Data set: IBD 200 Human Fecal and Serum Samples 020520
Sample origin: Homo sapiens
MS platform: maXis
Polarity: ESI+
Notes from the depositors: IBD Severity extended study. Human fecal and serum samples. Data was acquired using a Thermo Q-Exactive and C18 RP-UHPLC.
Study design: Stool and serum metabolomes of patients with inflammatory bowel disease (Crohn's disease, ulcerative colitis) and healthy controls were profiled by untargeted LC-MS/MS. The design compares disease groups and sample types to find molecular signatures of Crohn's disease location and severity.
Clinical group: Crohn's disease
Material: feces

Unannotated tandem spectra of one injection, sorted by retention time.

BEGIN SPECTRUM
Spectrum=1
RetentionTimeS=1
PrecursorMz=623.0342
#Peak m/z,Int.
331.954,0.05
351.962,0.04
393.970,0.13
413.978,0.10
415.972,0.08
455.989,0.10
475.994,0.15
477.992,0.25
478.987,0.04
540.007,0.71
541.010,0.10
558.016,0.24
623.032,1.00
END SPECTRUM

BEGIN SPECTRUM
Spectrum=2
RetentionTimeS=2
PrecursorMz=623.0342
#Peak m/z,Int.
289.943,0.04
331.955,0.06
351.961,0.05
393.971,0.15
413.978,0.07
415.972,0.11
455.988,0.10
457.982,0.04
475.993,0.12
477.988,0.28
540.007,0.68
541.009,0.09
558.017,0.23
559.018,0.03
623.032,1.00
END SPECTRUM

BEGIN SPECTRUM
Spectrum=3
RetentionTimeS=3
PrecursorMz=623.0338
#Peak m/z,Int.
289.943,0.05
331.954,0.08
351.959,0.05
373.966,0.04
393.971,0.13
413.977,0.10
415.972,0.09
455.987,0.15
457.982,0.05
475.993,0.14
477.990,0.29
540.006,0.75
541.007,0.10
558.018,0.25
623.032,1.00
END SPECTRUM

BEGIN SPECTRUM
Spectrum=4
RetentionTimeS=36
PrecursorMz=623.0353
#Peak m/z,Int.
289.942,0.04
331.954,0.05
351.961,0.05
393.970,0.14
413.975,0.07
415.971,0.10
455.987,0.16
457.986,0.04
475.993,0.14
477.989,0.29
540.005,0.79
541.007,0.11
558.016,0.23
623.032,1.00
END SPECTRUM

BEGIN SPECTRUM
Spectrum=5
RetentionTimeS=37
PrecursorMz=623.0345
#Peak m/z,Int.
125.991,0.03
331.954,0.07
351.960,0.06
393.971,0.15
413.975,0.08
415.974,0.10
455.988,0.11
457.983,0.06
475.995,0.14
477.990,0.26
540.007,0.74
541.009,0.10
558.016,0.23
623.032,1.00
END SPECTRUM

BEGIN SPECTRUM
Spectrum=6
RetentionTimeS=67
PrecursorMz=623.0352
#Peak m/z,Int.
289.943,0.04
331.954,0.08
351.961,0.04
393.969,0.13
395.967,0.04
413.974,0.07
415.972,0.10
455.986,0.14
457.988,0.04
475.994,0.11
477.989,0.31
540.005,0.71
541.009,0.10
558.017,0.29
623.031,1.00
END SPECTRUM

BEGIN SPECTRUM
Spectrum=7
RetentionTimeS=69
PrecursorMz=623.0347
#Peak m/z,Int.
289.944,0.04
331.953,0.07
393.970,0.11
395.965,0.03
413.975,0.08
415.971,0.08
455.989,0.11
457.985,0.05
475.994,0.11
477.990,0.24
540.007,0.72
541.011,0.09
558.016,0.25
559.013,0.03
623.032,1.00
END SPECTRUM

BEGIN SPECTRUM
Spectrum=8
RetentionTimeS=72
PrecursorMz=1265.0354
#Peak m/z,Int.
384.232,0.12
644.013,1.00
645.021,0.13
1071.006,0.04
END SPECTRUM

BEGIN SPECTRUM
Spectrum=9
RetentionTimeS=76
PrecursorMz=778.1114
#Peak m/z,Int.
132.987,0.06
157.083,1.00
158.087,0.10
622.027,0.05
644.005,0.19
END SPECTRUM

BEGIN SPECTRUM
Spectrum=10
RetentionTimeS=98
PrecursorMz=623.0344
#Peak m/z,Int.
289.943,0.04
331.953,0.06
393.969,0.12
413.975,0.07
415.972,0.11
455.986,0.10
457.983,0.05
475.993,0.13
477.989,0.28
478.988,0.04
540.006,0.74
541.009,0.10
558.016,0.24
623.032,1.00
END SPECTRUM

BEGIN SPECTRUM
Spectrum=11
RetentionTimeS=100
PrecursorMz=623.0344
#Peak m/z,Int.
331.954,0.05
351.958,0.06
393.969,0.11
413.976,0.08
415.971,0.07
455.987,0.13
475.995,0.14
477.989,0.24
540.008,0.64
541.012,0.07
558.015,0.19
559.015,0.04
623.031,1.00
END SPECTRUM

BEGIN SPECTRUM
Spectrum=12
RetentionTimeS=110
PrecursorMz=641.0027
#Peak m/z,Int.
545.124,0.35
602.019,1.00
END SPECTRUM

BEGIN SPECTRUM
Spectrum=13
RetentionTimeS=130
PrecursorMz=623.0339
#Peak m/z,Int.
331.953,0.07
351.962,0.04
393.970,0.13
413.977,0.06
415.973,0.11
455.989,0.11
457.982,0.05
475.993,0.12
477.989,0.23
540.005,0.74
541.009,0.09
558.017,0.23
623.031,1.00
END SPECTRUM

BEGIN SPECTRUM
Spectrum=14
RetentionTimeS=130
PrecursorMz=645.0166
#Peak m/z,Int.
643.172,0.39
643.243,1.00
645.011,0.77
END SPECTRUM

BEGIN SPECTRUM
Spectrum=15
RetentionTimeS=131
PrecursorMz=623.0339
#Peak m/z,Int.
289.941,0.04
331.956,0.06
351.962,0.05
393.972,0.12
413.977,0.09
415.971,0.10
455.987,0.12
457.983,0.05
475.995,0.14
477.988,0.25
540.006,0.73
541.009,0.09
558.016,0.20
623.032,1.00
END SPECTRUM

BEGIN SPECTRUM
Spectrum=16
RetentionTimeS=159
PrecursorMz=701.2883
#Peak m/z,Int.
359.124,0.03
361.146,0.03
644.013,0.19
701.287,1.00
END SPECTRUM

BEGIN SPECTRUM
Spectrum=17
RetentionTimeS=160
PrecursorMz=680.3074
#Peak m/z,Int.
70.068,0.05
85.029,0.27
97.029,0.32
113.061,0.21
117.057,0.06
127.039,0.11
127.075,0.07
129.052,0.11
143.069,1.00
144.074,0.05
155.068,0.14
167.067,0.05
173.080,0.06
180.091,0.06
185.080,0.54
186.080,0.06
203.090,0.46
204.090,0.05
221.101,0.11
239.100,0.05
243.126,0.06
279.137,0.06
576.395,0.05
590.196,0.05
END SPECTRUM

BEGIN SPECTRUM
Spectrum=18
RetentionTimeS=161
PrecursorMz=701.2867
#Peak m/z,Int.
359.125,0.04
536.066,0.03
644.018,0.11
645.038,0.04
701.281,1.00
END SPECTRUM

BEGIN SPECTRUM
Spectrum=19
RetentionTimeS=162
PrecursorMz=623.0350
#Peak m/z,Int.
289.944,0.03
331.952,0.06
351.959,0.06
393.969,0.13
395.965,0.03
413.975,0.10
415.972,0.09
455.988,0.09
475.994,0.15
477.990,0.24
540.005,0.81
541.008,0.07
558.019,0.21
623.031,1.00
END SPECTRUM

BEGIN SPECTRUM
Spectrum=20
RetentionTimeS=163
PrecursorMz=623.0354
#Peak m/z,Int.
289.944,0.05
331.954,0.07
333.953,0.04
351.959,0.06
393.971,0.14
413.975,0.09
415.972,0.12
455.987,0.15
457.980,0.06
475.992,0.15
477.988,0.34
478.983,0.05
540.005,0.88
541.010,0.08
558.015,0.29
559.017,0.04
623.031,1.00
END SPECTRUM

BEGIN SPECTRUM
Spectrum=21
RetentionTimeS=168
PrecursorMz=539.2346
#Peak m/z,Int.
130.050,0.04
333.116,0.04
345.062,0.04
359.156,0.04
370.312,0.04
479.216,0.07
521.221,0.07
522.209,0.04
539.227,1.00
END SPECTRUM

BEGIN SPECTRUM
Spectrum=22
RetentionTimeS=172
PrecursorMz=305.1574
#Peak m/z,Int.
70.065,0.12
120.079,0.05
228.073,0.06
305.157,1.00
END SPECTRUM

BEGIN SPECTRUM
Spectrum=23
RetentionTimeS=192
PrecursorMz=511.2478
#Peak m/z,Int.
70.066,0.09
129.101,0.06
187.107,1.00
188.109,0.15
225.124,0.05
229.151,0.09
235.103,0.05
298.143,0.09
300.148,0.05
322.176,0.05
373.172,0.06
381.159,0.07
427.668,0.06
509.230,0.05
END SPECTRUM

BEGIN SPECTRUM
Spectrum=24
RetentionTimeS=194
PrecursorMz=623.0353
#Peak m/z,Int.
289.942,0.04
331.952,0.06
351.961,0.04
393.971,0.13
395.966,0.04
413.977,0.09
415.973,0.10
455.990,0.12
475.992,0.15
477.989,0.28
478.984,0.04
540.006,0.71
541.010,0.09
558.018,0.23
623.032,1.00
END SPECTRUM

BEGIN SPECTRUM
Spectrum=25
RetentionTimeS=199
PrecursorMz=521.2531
#Peak m/z,Int.
70.065,0.07
110.071,0.12
120.083,0.06
215.140,0.07
359.159,0.05
521.256,1.00
END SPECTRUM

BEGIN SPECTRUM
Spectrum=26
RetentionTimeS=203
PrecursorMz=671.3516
#Peak m/z,Int.
203.101,0.02
427.133,0.02
602.017,0.02
656.241,0.03
668.581,0.02
671.345,1.00
END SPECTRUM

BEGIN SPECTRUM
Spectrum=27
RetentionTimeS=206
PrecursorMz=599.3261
#Peak m/z,Int.
82.066,0.03
158.079,0.03
291.130,0.05
597.312,0.03
599.324,1.00
END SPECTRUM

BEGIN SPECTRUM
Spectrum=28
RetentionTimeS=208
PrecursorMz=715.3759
#Peak m/z,Int.
116.067,0.01
226.123,0.01
715.371,1.00
END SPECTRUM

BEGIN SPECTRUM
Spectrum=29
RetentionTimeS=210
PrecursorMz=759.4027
#Peak m/z,Int.
140.068,0.05
194.117,0.04
230.074,0.03
759.399,1.00
END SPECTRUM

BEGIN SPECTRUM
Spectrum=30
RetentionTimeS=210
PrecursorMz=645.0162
#Peak m/z,Int.
511.889,0.03
598.226,0.03
642.829,0.03
643.245,0.03
643.351,1.00
END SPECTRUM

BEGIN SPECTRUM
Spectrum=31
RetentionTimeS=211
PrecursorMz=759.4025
#Peak m/z,Int.
140.069,0.02
759.397,1.00
END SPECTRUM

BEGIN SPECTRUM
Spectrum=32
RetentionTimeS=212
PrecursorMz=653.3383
#Peak m/z,Int.
84.045,0.05
304.577,0.04
541.471,0.04
653.336,1.00
END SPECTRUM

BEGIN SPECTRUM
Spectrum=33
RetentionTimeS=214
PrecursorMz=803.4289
#Peak m/z,Int.
173.090,0.01
233.163,0.01
265.110,0.01
404.184,0.01
622.033,0.01
763.524,0.01
796.175,0.01
803.425,1.00
END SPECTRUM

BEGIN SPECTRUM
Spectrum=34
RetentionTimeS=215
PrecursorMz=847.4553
#Peak m/z,Int.
622.019,0.08
651.819,0.05
847.453,1.00
END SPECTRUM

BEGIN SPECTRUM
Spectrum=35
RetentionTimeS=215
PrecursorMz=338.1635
#Peak m/z,Int.
110.073,0.07
120.081,0.08
123.086,0.06
124.076,0.06
126.095,0.09
136.073,0.08
162.083,0.06
180.100,0.09
218.092,0.07
256.884,0.07
275.129,0.08
305.162,0.07
320.205,0.06
331.213,0.07
335.152,0.08
335.655,0.14
336.157,0.08
338.161,1.00
END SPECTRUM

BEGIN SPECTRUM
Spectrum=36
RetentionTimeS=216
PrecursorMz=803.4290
#Peak m/z,Int.
182.072,0.01
283.107,0.01
803.426,1.00
END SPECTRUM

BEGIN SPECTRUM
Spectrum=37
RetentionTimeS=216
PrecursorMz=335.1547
#Peak m/z,Int.
69.034,0.23
129.105,0.19
149.010,0.19
160.054,0.20
161.067,0.42
163.026,0.18
189.041,0.19
194.116,0.19
204.086,0.21
233.068,0.27
282.126,0.21
291.129,0.41
305.161,0.17
313.140,0.43
331.172,0.21
335.155,1.00
END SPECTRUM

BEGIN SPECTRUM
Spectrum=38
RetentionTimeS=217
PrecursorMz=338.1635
#Peak m/z,Int.
84.080,0.33
120.081,1.00
131.003,0.36
134.094,0.41
164.073,0.32
168.103,0.41
183.028,0.31
217.104,0.49
221.066,0.34
262.922,0.44
276.143,0.33
280.936,0.37
293.065,0.37
338.161,0.59
END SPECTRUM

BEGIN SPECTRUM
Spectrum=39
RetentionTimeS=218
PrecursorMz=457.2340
#Peak m/z,Int.
70.067,0.04
114.065,0.05
120.080,0.10
229.118,0.05
275.132,0.04
309.668,0.04
350.893,0.04
436.205,0.06
454.226,0.15
454.723,0.25
455.231,0.08
457.232,1.00
END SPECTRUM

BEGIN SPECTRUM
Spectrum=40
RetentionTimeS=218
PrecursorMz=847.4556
#Peak m/z,Int.
223.132,0.01
332.178,0.01
554.719,0.01
847.451,1.00
END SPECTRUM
